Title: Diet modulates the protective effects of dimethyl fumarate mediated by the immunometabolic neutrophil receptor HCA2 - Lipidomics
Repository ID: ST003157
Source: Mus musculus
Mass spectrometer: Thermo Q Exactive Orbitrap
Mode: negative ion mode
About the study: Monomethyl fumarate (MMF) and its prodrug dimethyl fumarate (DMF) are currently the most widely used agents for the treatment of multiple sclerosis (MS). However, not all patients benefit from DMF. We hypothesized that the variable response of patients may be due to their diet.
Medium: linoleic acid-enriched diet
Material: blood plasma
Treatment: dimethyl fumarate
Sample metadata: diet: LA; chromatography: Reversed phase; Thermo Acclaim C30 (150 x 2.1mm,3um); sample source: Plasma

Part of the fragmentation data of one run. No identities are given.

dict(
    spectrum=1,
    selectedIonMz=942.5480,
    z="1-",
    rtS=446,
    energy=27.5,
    mz=np.array([78.8737, 91.9741, 112.9871, 929.7595]),
    intensity=np.array([57, 294, 999, 79])
)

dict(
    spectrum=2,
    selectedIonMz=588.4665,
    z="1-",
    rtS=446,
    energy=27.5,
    mz=np.array([65.3881, 91.9771, 588.4673]),
    intensity=np.array([53, 12, 999])
)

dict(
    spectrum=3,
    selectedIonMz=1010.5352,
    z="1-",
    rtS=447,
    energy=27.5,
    mz=np.array([91.9754, 112.9871, 115.1125, 173.1730, 207.1801, 297.7535, 413.7213, 751.3334, 755.5005, 879.6843, 981.4995]),
    intensity=np.array([789, 999, 156, 157, 176, 176, 179, 200, 179, 181, 203])
)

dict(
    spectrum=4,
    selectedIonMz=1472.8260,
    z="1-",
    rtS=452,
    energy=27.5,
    mz=np.array([102.1360, 124.8455, 151.9025, 306.0845, 490.0197, 745.1570, 1472.8225]),
    intensity=np.array([189, 166, 212, 999, 220, 202, 651])
)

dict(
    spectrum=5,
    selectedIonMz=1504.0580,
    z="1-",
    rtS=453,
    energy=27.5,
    mz=np.array([108.3751, 116.1901, 176.7749, 179.2670, 194.9061, 227.2024, 253.2175, 279.2321, 714.5107, 1168.2715]),
    intensity=np.array([140, 160, 166, 150, 152, 473, 184, 999, 266, 175])
)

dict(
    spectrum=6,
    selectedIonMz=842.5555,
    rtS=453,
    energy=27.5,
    mz=np.array([59.0138, 64.0725, 73.0788, 91.9758, 112.9872, 134.0691, 255.2333, 319.2280, 423.8627, 444.0991, 480.3126, 485.4795]),
    intensity=np.array([111, 30, 33, 227, 999, 39, 152, 260, 42, 45, 89, 46])
)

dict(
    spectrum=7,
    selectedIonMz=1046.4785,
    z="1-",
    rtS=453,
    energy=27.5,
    mz=np.array([91.9746, 95.8924, 112.9871, 138.0621]),
    intensity=np.array([641, 133, 999, 107])
)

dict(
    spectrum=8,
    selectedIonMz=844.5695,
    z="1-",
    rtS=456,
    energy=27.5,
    mz=np.array([89.0251, 91.9752, 112.9873, 163.8933, 181.0665, 227.9284, 279.2319, 281.2521]),
    intensity=np.array([999, 515, 261, 175, 186, 220, 460, 206])
)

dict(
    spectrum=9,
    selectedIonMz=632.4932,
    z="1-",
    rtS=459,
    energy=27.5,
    mz=np.array([91.9718, 91.9779, 147.8858, 301.6905, 311.2541, 364.2523, 632.4937]),
    intensity=np.array([68, 104, 32, 33, 35, 73, 999])
)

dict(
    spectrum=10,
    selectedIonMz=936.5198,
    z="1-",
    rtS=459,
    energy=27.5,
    mz=np.array([71.0723, 91.9722, 91.9788, 112.9872, 215.1682, 347.0667, 729.4460, 898.0343]),
    intensity=np.array([46, 243, 185, 999, 57, 60, 61, 78])
)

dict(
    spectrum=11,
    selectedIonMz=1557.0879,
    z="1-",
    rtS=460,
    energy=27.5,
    mz=np.array([112.9865, 253.2178, 279.2338, 280.2362, 338.1488, 413.2853, 478.5009, 673.5348, 675.6701, 699.9949, 740.5186, 783.4497, 794.6420, 840.3869]),
    intensity=np.array([209, 506, 999, 166, 166, 179, 169, 254, 193, 219, 251, 199, 183, 201])
)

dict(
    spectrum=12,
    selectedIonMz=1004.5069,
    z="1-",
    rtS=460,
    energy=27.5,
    mz=np.array([91.9736, 91.9798, 102.0372, 112.9873, 209.1554, 233.8917, 349.3461, 599.3752]),
    intensity=np.array([742, 220, 97, 999, 98, 105, 104, 114])
)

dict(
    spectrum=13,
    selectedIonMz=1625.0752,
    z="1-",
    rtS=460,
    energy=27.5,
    mz=np.array([112.9866, 117.9359, 122.0018, 144.8739, 190.0050, 279.2326, 352.0858, 401.2530, 502.7263, 673.5304]),
    intensity=np.array([999, 314, 303, 389, 512, 494, 576, 530, 612, 802])
)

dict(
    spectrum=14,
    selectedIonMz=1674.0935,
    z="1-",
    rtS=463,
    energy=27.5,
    mz=np.array([128.1179, 128.5232, 279.2354, 297.4915, 327.8561, 366.8288, 448.5545, 696.7158, 1350.2416]),
    intensity=np.array([411, 376, 724, 619, 568, 715, 648, 734, 999])
)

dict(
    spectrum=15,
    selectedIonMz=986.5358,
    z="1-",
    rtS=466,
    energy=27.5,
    mz=np.array([91.9751, 112.9871, 267.7439, 358.4191, 361.1950, 512.1256, 524.9083]),
    intensity=np.array([233, 999, 42, 49, 50, 50, 52])
)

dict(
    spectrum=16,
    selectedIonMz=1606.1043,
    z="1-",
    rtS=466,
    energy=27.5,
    mz=np.array([117.6073, 148.2910, 240.8427, 245.6375, 279.2334, 303.2346, 317.0276, 344.2944, 452.1235, 771.3488, 794.5564, 1254.2609]),
    intensity=np.array([117, 144, 171, 170, 999, 589, 220, 228, 233, 282, 282, 305])
)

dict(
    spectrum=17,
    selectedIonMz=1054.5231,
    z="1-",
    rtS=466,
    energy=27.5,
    mz=np.array([91.9711, 91.9774, 112.9871, 126.0078, 158.0357, 224.0919, 305.9420, 343.8403, 350.0310, 459.0613, 648.8555]),
    intensity=np.array([130, 510, 999, 87, 79, 77, 77, 71, 90, 72, 78])
)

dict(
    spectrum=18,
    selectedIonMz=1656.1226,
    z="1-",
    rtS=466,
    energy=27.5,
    mz=np.array([157.7606, 177.3266, 195.4363, 236.9515, 279.2337, 294.3705, 303.2325, 304.2336, 388.3653, 704.5635, 783.4354, 867.3962, 1148.4250]),
    intensity=np.array([184, 203, 216, 199, 942, 265, 999, 346, 303, 334, 407, 323, 360])
)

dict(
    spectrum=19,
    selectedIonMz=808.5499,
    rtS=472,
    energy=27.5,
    mz=np.array([78.9592, 91.9722, 91.9781, 152.9972, 241.0123, 253.2169, 254.2209, 255.2336, 256.2362, 283.2436, 327.2331, 391.2244, 438.2991, 748.5266]),
    intensity=np.array([209, 297, 401, 352, 615, 713, 305, 728, 549, 487, 999, 290, 339, 208])
)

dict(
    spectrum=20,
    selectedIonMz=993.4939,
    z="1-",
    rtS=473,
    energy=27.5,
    mz=np.array([78.9597, 91.9750, 152.9966, 223.0022, 241.0122, 255.2328, 297.0375, 303.2325, 391.2281, 401.0966, 533.4346, 553.2774, 857.5198]),
    intensity=np.array([60, 216, 125, 60, 299, 401, 65, 404, 138, 64, 61, 180, 999])
)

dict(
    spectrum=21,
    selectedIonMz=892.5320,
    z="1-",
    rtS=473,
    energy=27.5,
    mz=np.array([91.9600, 91.9741, 112.9873, 123.0952, 206.8105, 251.8354, 563.0516, 567.5481]),
    intensity=np.array([152, 999, 951, 115, 129, 125, 122, 151])
)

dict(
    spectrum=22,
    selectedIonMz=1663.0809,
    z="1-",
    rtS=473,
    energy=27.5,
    mz=np.array([145.9290, 241.0120, 255.2337, 303.2348, 322.5550, 337.3513, 376.6624, 391.2244, 441.9897, 801.5895, 857.5195, 858.5302, 1340.7725, 1384.7352]),
    intensity=np.array([349, 915, 963, 882, 352, 430, 416, 619, 448, 524, 999, 935, 554, 561])
)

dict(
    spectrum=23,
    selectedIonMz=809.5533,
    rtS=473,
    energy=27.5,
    mz=np.array([91.9727, 91.9791, 256.2369, 327.2329, 572.7789, 610.9960]),
    intensity=np.array([999, 720, 465, 391, 366, 393])
)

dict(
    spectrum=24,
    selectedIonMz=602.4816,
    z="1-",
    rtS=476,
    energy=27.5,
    mz=np.array([66.9454, 91.9771, 242.2545, 284.9022, 494.1736, 508.3479, 602.4828]),
    intensity=np.array([59, 177, 26, 22, 23, 25, 999])
)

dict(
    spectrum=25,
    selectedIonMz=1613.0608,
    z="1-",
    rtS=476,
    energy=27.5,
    mz=np.array([121.6133, 135.1386, 152.9968, 163.0696, 241.0118, 252.8429, 287.4030, 303.2349, 380.4233, 767.8032, 857.5198, 1195.0968]),
    intensity=np.array([166, 163, 190, 176, 199, 247, 269, 326, 230, 274, 999, 354])
)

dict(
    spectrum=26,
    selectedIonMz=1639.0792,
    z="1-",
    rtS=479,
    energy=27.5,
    mz=np.array([152.9965, 170.0683, 196.1085, 241.0126, 255.2336, 281.7458, 284.8945, 303.2323, 492.8055, 553.2780, 857.5220, 883.5416, 1395.1630, 1623.1827]),
    intensity=np.array([83, 71, 72, 325, 234, 92, 85, 280, 103, 161, 999, 156, 124, 118])
)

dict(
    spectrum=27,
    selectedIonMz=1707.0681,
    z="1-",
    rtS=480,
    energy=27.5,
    mz=np.array([156.9990, 171.2953, 174.7435, 218.3011, 255.2332, 303.2340, 339.2116, 386.6699, 455.4172, 857.5256, 858.5275, 1296.7670, 1520.7510]),
    intensity=np.array([160, 176, 164, 175, 313, 338, 202, 208, 260, 999, 714, 277, 281])
)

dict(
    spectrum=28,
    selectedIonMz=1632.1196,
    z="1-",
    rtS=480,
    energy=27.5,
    mz=np.array([137.0383, 138.3731, 147.1991, 182.9082, 233.4045, 275.9855, 279.2326, 347.2667, 447.8864, 501.9225, 684.0848, 816.9282]),
    intensity=np.array([177, 202, 217, 223, 229, 244, 999, 264, 293, 285, 362, 392])
)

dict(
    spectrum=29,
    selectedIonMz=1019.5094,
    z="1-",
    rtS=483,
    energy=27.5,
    mz=np.array([91.9738, 152.9975, 241.0127, 281.2492, 303.2327, 417.2443, 579.2956, 883.5344, 993.0817]),
    intensity=np.array([754, 253, 418, 496, 360, 230, 228, 999, 172])
)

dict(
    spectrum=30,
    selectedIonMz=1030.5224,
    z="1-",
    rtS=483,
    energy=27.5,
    mz=np.array([79.9496, 91.9734, 91.9797, 111.0374, 112.9871, 152.9036, 170.1883, 188.9796, 488.9265]),
    intensity=np.array([63, 579, 137, 75, 999, 69, 98, 71, 83])
)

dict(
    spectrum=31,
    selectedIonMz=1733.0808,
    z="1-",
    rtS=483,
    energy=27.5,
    mz=np.array([137.3862, 208.1457, 241.0123, 405.4570, 420.8105, 427.7158, 579.2995, 630.1148, 883.5431, 884.5402, 900.7427, 917.1188, 1194.7479, 1264.5612]),
    intensity=np.array([199, 234, 365, 229, 279, 312, 508, 302, 948, 999, 443, 320, 357, 344])
)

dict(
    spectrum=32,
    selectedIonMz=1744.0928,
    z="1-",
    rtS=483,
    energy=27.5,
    mz=np.array([125.1505, 261.9068, 272.7366, 510.9587, 689.2795, 808.6756, 994.5656, 995.9037]),
    intensity=np.array([391, 588, 588, 699, 740, 856, 818, 999])
)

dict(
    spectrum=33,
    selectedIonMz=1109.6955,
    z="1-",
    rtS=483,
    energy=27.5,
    mz=np.array([91.9724, 91.9784, 197.0663, 230.1017, 381.3304, 465.1579, 634.6108, 1069.7800]),
    intensity=np.array([999, 853, 441, 441, 478, 431, 450, 585])
)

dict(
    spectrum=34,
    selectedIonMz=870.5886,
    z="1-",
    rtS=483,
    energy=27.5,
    mz=np.array([74.9865, 89.0250, 91.0121, 91.9738, 275.3312, 279.2326, 282.8378, 462.3919, 495.9597, 626.9944]),
    intensity=np.array([108, 999, 127, 646, 130, 155, 125, 127, 137, 158])
)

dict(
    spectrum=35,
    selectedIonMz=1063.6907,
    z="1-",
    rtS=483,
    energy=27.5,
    mz=np.array([78.0034, 89.0251, 91.9722, 91.9785, 101.0256, 145.8800, 184.7851, 264.2996, 372.3271, 457.0193, 574.2846, 664.0541]),
    intensity=np.array([278, 322, 677, 999, 347, 319, 304, 319, 352, 430, 447, 342])
)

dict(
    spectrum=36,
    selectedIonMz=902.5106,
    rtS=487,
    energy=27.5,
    mz=np.array([91.9725, 91.9784, 152.9965, 241.0123, 255.2336, 256.2362, 279.2336, 303.2325, 304.2371, 305.2463, 457.1801, 730.1248, 834.5218, 888.7606]),
    intensity=np.array([257, 207, 142, 386, 309, 196, 252, 265, 241, 192, 141, 148, 999, 136])
)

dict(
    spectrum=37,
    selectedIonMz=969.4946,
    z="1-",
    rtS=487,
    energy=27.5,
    mz=np.array([91.9743, 112.9871, 152.9966, 241.0106, 255.2329, 279.2332, 833.5164, 859.0472]),
    intensity=np.array([633, 385, 138, 315, 294, 370, 999, 178])
)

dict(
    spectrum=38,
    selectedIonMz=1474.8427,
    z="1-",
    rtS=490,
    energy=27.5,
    mz=np.array([102.9766, 137.8592, 210.8083, 247.1908, 258.2624, 301.1531, 306.0824, 534.8713, 1474.8304]),
    intensity=np.array([300, 297, 334, 363, 302, 350, 999, 293, 917])
)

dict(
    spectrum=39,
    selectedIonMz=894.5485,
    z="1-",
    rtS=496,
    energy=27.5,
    mz=np.array([67.0342, 91.9746, 112.9871, 113.0109, 299.2577, 528.3934, 537.0226, 630.7762]),
    intensity=np.array([59, 263, 999, 58, 94, 57, 59, 62])
)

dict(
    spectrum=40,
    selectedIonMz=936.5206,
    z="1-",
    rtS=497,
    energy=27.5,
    mz=np.array([65.9551, 91.9761, 104.0239, 112.9872, 176.0086, 448.7520]),
    intensity=np.array([44, 196, 44, 999, 51, 59])
)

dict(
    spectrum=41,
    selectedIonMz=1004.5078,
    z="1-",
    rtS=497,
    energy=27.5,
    mz=np.array([84.0086, 91.9753, 112.9869, 147.8077, 152.8375, 232.1115, 272.8070, 286.7531, 347.6944, 531.5746, 778.3484, 932.9912]),
    intensity=np.array([59, 349, 999, 66, 66, 65, 69, 69, 70, 72, 73, 78])
)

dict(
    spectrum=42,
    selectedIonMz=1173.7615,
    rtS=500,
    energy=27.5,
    mz=np.array([91.9716, 91.9779, 129.1281, 257.1555, 450.6554, 459.1104, 877.8114, 1173.7579]),
    intensity=np.array([108, 190, 49, 188, 61, 72, 57, 999])
)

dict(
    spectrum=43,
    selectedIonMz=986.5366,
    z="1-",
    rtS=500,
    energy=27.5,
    mz=np.array([88.8945, 91.9741, 112.9872, 137.1288, 166.0777, 392.4243, 431.3191, 509.3766, 582.1257]),
    intensity=np.array([38, 214, 999, 43, 42, 44, 47, 43, 47])
)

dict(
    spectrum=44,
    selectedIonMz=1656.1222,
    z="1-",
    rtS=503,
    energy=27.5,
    mz=np.array([168.0440, 224.0696, 229.1965, 255.2333, 256.2370, 283.2431, 284.2468, 327.2334, 328.2365, 462.3009, 480.3105, 481.3134, 790.5400, 791.5448]),
    intensity=np.array([53, 44, 59, 715, 145, 426, 99, 999, 250, 45, 173, 49, 363, 272])
)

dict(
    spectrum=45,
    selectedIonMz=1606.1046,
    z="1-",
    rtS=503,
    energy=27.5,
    mz=np.array([150.8459, 153.5873, 243.1406, 255.2341, 277.2173, 283.2438, 305.2480, 327.2346, 343.4990, 354.3965, 480.3150, 573.2552, 740.5235, 790.5460]),
    intensity=np.array([92, 100, 111, 786, 999, 215, 184, 778, 159, 148, 219, 173, 325, 397])
)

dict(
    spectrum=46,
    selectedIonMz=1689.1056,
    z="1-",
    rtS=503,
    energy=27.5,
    mz=np.array([169.1904, 175.5139, 252.5661, 263.5286, 518.3880]),
    intensity=np.array([747, 649, 877, 971, 999])
)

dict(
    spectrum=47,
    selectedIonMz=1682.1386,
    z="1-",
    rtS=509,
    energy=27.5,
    mz=np.array([168.0441, 229.1969, 255.2334, 281.2488, 283.2426, 284.2453, 327.2334, 328.2376, 413.0920, 480.3070, 506.3269, 790.5408, 816.5560, 817.5536]),
    intensity=np.array([127, 101, 444, 471, 455, 114, 999, 277, 84, 115, 99, 250, 163, 154])
)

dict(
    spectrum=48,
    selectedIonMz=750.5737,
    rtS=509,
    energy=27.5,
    mz=np.array([78.9593, 168.0443, 224.0697, 227.2024, 255.2334, 452.2762, 480.3087, 688.5498, 689.5495, 690.5577]),
    intensity=np.array([33, 117, 30, 862, 999, 34, 27, 27, 36, 228])
)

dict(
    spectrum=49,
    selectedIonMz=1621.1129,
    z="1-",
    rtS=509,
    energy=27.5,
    mz=np.array([112.9872, 122.3218, 140.6365, 217.5384, 220.2630, 245.5392, 247.5581, 270.5794, 606.0580, 687.5421, 688.5478, 740.3469]),
    intensity=np.array([823, 81, 89, 116, 118, 137, 152, 116, 162, 999, 368, 180])
)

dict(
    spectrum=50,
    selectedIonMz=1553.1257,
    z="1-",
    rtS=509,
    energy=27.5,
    mz=np.array([168.0441, 255.2333, 283.2426, 327.2332, 687.5458, 790.5387]),
    intensity=np.array([101, 37, 21, 53, 999, 34])
)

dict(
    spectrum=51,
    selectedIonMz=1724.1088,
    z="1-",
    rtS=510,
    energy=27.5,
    mz=np.array([163.8138, 181.4556, 210.0443, 215.1786, 271.7476, 301.0211, 371.4410, 553.3599, 559.6564, 596.7186, 650.2774, 699.2328, 959.4334, 1625.9672]),
    intensity=np.array([581, 568, 619, 616, 653, 721, 911, 846, 999, 964, 947, 893, 917, 996])
)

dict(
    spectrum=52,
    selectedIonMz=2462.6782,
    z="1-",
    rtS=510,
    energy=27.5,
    mz=np.array([224.6996, 255.2344, 283.2448, 327.2337, 484.2545, 533.8622, 565.8000, 619.4233, 633.9257, 658.5707, 681.0811, 699.6046, 790.5442, 1444.0547]),
    intensity=np.array([181, 833, 492, 999, 250, 250, 246, 264, 284, 261, 296, 272, 658, 352])
)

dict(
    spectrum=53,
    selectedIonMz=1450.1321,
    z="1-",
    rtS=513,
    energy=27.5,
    mz=np.array([168.0442, 687.5454]),
    intensity=np.array([109, 999])
)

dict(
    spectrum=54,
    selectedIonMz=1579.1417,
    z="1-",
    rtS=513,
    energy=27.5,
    mz=np.array([168.0443, 281.2485, 327.2326, 687.5458, 816.5571]),
    intensity=np.array([87, 42, 54, 999, 37])
)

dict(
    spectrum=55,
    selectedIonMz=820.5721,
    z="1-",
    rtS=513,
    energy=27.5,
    mz=np.array([59.0137, 91.9726, 91.9789, 225.1972, 255.2339, 271.2283, 281.2140, 281.2482, 297.2441, 337.4173, 350.2385, 455.0862, 480.3089, 760.5546]),
    intensity=np.array([271, 286, 166, 65, 401, 481, 56, 319, 999, 58, 105, 59, 252, 94])
)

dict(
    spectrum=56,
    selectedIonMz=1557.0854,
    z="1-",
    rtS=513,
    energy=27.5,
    mz=np.array([168.0431, 227.2027, 255.2335, 256.2370, 283.2433, 327.2336, 328.2356, 687.5415, 688.5505, 689.5504, 690.5152, 691.5168, 770.2844, 791.5451]),
    intensity=np.array([161, 519, 999, 176, 267, 537, 170, 264, 340, 534, 172, 203, 168, 219])
)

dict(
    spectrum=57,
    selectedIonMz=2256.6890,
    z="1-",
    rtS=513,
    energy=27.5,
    mz=np.array([168.0434, 234.7391, 493.0109, 687.5457, 688.5508, 810.8387, 1141.2607, 1237.9872, 1622.2031, 1704.2498]),
    intensity=np.array([51, 33, 43, 999, 181, 55, 57, 55, 58, 65])
)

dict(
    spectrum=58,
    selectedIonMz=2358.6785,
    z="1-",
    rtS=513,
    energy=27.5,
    mz=np.array([168.0444, 175.3277, 233.1779, 255.2320, 280.0987, 322.8249, 327.2353, 368.2650, 404.6210, 473.4313, 687.5464, 688.5546]),
    intensity=np.array([72, 61, 66, 119, 74, 68, 109, 72, 74, 79, 999, 191])
)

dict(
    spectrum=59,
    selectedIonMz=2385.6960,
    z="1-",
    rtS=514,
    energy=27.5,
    mz=np.array([168.0442, 172.9997, 283.2456, 327.2344, 460.1609, 687.5443, 688.5551, 758.5481, 816.5562, 1801.1802]),
    intensity=np.array([54, 40, 78, 81, 60, 999, 136, 66, 72, 85])
)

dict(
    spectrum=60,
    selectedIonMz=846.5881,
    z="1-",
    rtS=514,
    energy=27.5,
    mz=np.array([59.0137, 91.9755, 101.0846, 279.2330, 281.2501, 297.2423, 299.2593, 327.2327, 391.3332, 567.4869, 591.6029, 764.9792, 766.2973, 826.4894]),
    intensity=np.array([116, 344, 79, 999, 121, 93, 414, 96, 75, 101, 84, 89, 91, 86])
)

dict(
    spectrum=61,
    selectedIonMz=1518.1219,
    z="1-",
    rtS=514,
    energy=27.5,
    mz=np.array([112.9872, 124.0608, 183.7639, 298.2063, 380.4838, 551.9376, 589.6791, 687.5467]),
    intensity=np.array([709, 286, 293, 341, 287, 320, 319, 999])
)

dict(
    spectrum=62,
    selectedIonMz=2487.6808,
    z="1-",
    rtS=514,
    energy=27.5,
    mz=np.array([236.1758, 283.2417, 327.2356, 392.1364, 409.5422, 498.3673, 507.5278, 532.9088, 926.4642, 1254.6327]),
    intensity=np.array([474, 529, 999, 600, 543, 569, 559, 660, 819, 672])
)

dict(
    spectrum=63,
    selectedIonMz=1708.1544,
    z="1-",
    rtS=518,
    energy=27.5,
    mz=np.array([128.1315, 136.3210, 155.0269, 169.6802, 241.1330, 281.2487, 325.9104, 327.2336, 328.2364, 368.1299, 451.7168, 836.6380]),
    intensity=np.array([201, 234, 222, 245, 266, 972, 303, 999, 557, 363, 335, 412])
)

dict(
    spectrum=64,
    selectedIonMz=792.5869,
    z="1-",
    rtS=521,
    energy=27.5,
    mz=np.array([91.9744, 168.0444, 221.8279, 253.2187, 255.2333, 256.2381, 279.2328, 303.2351, 305.2495, 327.2344, 519.4241, 629.1202, 630.9609, 792.5853]),
    intensity=np.array([489, 211, 149, 271, 215, 279, 244, 189, 375, 176, 159, 159, 154, 999])
)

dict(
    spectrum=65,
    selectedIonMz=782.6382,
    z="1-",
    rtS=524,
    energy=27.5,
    mz=np.array([78.9594, 91.9731, 168.0442, 722.6175]),
    intensity=np.array([145, 20, 514, 999])
)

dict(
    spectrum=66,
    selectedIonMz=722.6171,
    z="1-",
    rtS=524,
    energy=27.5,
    mz=np.array([78.9594, 91.9761, 104.0663, 117.1300, 117.8498, 168.0442, 180.9449, 227.8383, 297.0932, 387.0659, 512.6990, 567.2426, 722.6171]),
    intensity=np.array([358, 237, 25, 25, 32, 999, 27, 28, 31, 33, 35, 31, 980])
)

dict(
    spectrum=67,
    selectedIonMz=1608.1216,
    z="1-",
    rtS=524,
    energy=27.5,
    mz=np.array([253.2186, 255.2328, 259.2468, 281.2488, 303.2330, 304.2375, 327.2350, 480.3095, 717.5290, 766.5389, 767.5425, 1006.9904, 1109.7599, 1459.9087]),
    intensity=np.array([138, 462, 66, 173, 999, 226, 129, 70, 77, 147, 222, 70, 76, 73])
)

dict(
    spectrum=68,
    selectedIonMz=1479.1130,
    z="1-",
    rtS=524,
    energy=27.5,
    mz=np.array([166.9607, 168.0444, 170.0452, 253.2179, 293.0066, 346.2629, 366.0293, 461.0159, 687.5472, 700.2018, 767.5402, 774.9189, 826.6941, 848.2059]),
    intensity=np.array([64, 102, 77, 122, 68, 80, 65, 73, 999, 74, 76, 73, 79, 74])
)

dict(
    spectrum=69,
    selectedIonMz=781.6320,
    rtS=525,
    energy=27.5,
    mz=np.array([91.9731, 91.9785, 168.0441, 210.1796, 261.7650, 630.9526, 721.6137]),
    intensity=np.array([270, 266, 537, 127, 143, 125, 999])
)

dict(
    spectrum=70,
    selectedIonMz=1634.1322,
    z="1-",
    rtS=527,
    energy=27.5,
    mz=np.array([114.1019, 166.4053, 184.6894, 255.2334, 259.2430, 279.2337, 281.2487, 303.2328, 305.2489, 365.6250, 480.3096, 553.6198, 766.5389, 792.5562]),
    intensity=np.array([27, 34, 34, 286, 48, 215, 230, 999, 89, 37, 74, 42, 207, 134])
)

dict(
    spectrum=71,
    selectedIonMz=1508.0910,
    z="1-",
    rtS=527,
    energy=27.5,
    mz=np.array([143.1664, 227.4368, 253.2177, 254.2215, 255.2339, 256.2369, 281.2479, 454.9392, 661.1722, 716.5272, 717.5342]),
    intensity=np.array([54, 55, 999, 202, 365, 102, 158, 51, 56, 262, 171])
)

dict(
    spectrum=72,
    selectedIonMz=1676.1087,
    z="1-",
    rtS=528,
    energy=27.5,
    mz=np.array([161.6518, 171.1993, 226.6668, 238.8125, 255.2344, 300.6547, 303.2332, 304.5909, 493.2074, 857.9349, 1065.5261, 1200.5585, 1355.6407, 1572.3433]),
    intensity=np.array([330, 317, 413, 323, 489, 367, 999, 367, 412, 540, 516, 629, 565, 633])
)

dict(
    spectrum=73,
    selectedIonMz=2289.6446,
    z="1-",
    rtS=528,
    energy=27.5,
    mz=np.array([187.2858, 199.4036, 221.7607, 253.2178, 255.2334, 281.2482, 303.2329, 716.5258, 766.5435, 862.5685, 1739.2070, 2145.9771, 2168.5303]),
    intensity=np.array([112, 113, 144, 999, 607, 150, 580, 503, 224, 180, 218, 254, 198])
)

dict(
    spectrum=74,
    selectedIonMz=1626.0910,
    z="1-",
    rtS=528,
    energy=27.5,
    mz=np.array([112.9866, 120.3366, 158.3902, 174.7953, 242.7346, 337.5875, 342.1471, 1585.3313]),
    intensity=np.array([999, 183, 188, 242, 250, 297, 293, 396])
)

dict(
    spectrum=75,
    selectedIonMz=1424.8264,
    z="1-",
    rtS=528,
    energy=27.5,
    mz=np.array([172.2197, 202.1822, 256.9797, 306.0835, 339.4019, 572.3793, 706.4346, 1424.8081]),
    intensity=np.array([200, 234, 242, 999, 197, 219, 283, 661])
)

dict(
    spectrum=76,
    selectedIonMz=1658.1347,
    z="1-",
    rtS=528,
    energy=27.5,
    mz=np.array([125.3375, 136.6955, 155.6167, 203.7645, 221.5103, 303.2337, 327.2329, 384.1979, 1223.8116, 1438.3148]),
    intensity=np.array([168, 196, 193, 198, 241, 999, 502, 311, 354, 391])
)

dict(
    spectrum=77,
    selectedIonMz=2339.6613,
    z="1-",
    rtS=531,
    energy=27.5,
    mz=np.array([168.0449, 236.5338, 253.2171, 255.2336, 259.2432, 281.2473, 287.7038, 303.2336, 304.2357, 480.3104, 716.5254, 766.5438, 804.7602, 933.4605]),
    intensity=np.array([42, 45, 410, 606, 54, 73, 46, 999, 90, 159, 200, 445, 53, 65])
)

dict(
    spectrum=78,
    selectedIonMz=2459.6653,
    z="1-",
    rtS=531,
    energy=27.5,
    mz=np.array([178.9729, 239.5735, 303.2311, 328.4355, 348.3252, 772.1816, 820.2468, 839.9888, 1287.9930, 2042.5248, 2362.2368]),
    intensity=np.array([315, 347, 999, 530, 442, 516, 477, 571, 532, 676, 754])
)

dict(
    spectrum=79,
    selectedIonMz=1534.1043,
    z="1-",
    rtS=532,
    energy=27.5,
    mz=np.array([141.2909, 147.2362, 253.2177, 256.6769, 281.2485, 450.8271, 538.4059, 716.5283, 742.5453, 1334.3805]),
    intensity=np.array([160, 116, 999, 176, 769, 125, 162, 207, 286, 168])
)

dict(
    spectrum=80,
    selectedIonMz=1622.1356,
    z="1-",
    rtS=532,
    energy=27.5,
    mz=np.array([128.0464, 196.3820, 255.2340, 268.5721, 300.0726, 303.2336, 309.4675, 344.2935, 418.5387, 471.1938, 550.6033, 766.5344, 1011.9902, 1043.6741]),
    intensity=np.array([107, 134, 448, 125, 168, 999, 120, 134, 152, 172, 139, 336, 185, 166])
)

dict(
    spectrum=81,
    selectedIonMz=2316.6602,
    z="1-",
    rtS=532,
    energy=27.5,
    mz=np.array([169.8893, 253.2178, 255.2328, 281.2494, 303.2318, 643.5590, 716.5339, 1349.8442, 1796.7268]),
    intensity=np.array([278, 999, 497, 649, 914, 412, 511, 511, 510])
)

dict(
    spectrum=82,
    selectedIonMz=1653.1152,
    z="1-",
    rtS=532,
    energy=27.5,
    mz=np.array([137.3142, 140.8590, 220.6161, 328.3707, 356.7250, 990.6254, 1417.5486]),
    intensity=np.array([556, 566, 635, 756, 811, 890, 999])
)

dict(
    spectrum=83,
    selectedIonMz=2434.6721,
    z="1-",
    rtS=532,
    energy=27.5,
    mz=np.array([190.5818, 200.0074, 213.8748, 260.3330, 284.2454, 303.2347, 722.6431, 1104.2858]),
    intensity=np.array([486, 514, 591, 721, 689, 805, 825, 999])
)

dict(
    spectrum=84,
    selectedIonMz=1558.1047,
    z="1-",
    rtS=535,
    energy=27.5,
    mz=np.array([227.2024, 253.2177, 255.2337, 259.2442, 281.2471, 303.2333, 480.3105, 525.1269, 697.1682, 716.5244, 766.5405, 957.8444, 1376.8580, 1481.9581]),
    intensity=np.array([57, 817, 638, 61, 73, 999, 182, 49, 54, 349, 310, 63, 60, 72])
)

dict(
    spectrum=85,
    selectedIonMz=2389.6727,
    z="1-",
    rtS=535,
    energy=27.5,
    mz=np.array([165.0695, 224.0700, 255.2332, 259.2430, 303.2333, 304.2359, 378.1003, 480.3104, 766.5405, 767.5395, 1364.8073, 1635.4712]),
    intensity=np.array([21, 25, 368, 58, 999, 51, 23, 87, 422, 93, 32, 31])
)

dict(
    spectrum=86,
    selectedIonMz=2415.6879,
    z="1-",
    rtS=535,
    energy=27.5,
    mz=np.array([168.0433, 224.0697, 255.2330, 259.2434, 281.2487, 303.2331, 304.2357, 480.3114, 506.3214, 766.5386, 767.5416, 792.5566, 2230.2563, 2237.5913]),
    intensity=np.array([29, 32, 271, 56, 153, 999, 81, 79, 33, 354, 39, 178, 37, 35])
)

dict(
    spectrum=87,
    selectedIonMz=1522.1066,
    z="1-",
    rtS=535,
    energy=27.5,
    mz=np.array([152.9971, 161.3117, 183.3785, 241.2177, 253.1112, 287.2870, 288.2926, 290.6327, 469.2584, 516.9305, 539.4155, 540.3337, 740.5495, 1188.9977]),
    intensity=np.array([90, 31, 33, 334, 40, 60, 999, 37, 48, 45, 37, 38, 485, 40])
)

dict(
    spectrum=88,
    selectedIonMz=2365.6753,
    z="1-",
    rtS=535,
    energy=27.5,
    mz=np.array([253.2174, 255.2329, 281.2484, 303.2332, 480.3094, 533.3175, 716.5168, 742.5381, 766.5416, 767.5477, 792.5558, 1531.3146, 1661.0519, 2091.8525]),
    intensity=np.array([354, 264, 356, 999, 91, 91, 127, 176, 326, 95, 126, 127, 108, 113])
)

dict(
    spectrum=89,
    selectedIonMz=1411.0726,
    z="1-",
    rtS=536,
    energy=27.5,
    mz=np.array([150.9549, 255.2323, 261.1041, 303.2327, 411.9923, 629.5159]),
    intensity=np.array([174, 397, 199, 930, 197, 999])
)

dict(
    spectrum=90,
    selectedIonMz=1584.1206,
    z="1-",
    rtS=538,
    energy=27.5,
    mz=np.array([168.0434, 253.2178, 255.2334, 259.2433, 279.2333, 281.2487, 303.2332, 478.2961, 480.3107, 716.5249, 742.5417, 766.5399, 792.5618, 964.4137]),
    intensity=np.array([47, 225, 639, 72, 690, 343, 999, 27, 152, 45, 303, 345, 42, 28])
)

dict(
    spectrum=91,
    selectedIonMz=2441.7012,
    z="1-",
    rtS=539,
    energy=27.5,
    mz=np.array([182.8286, 203.1485, 255.2326, 281.2490, 284.3996, 303.2328, 312.0300, 332.3499, 497.3767, 501.0473, 761.9579, 766.5401, 792.5483, 1141.2479]),
    intensity=np.array([67, 74, 169, 265, 95, 999, 101, 95, 121, 111, 142, 186, 454, 135])
)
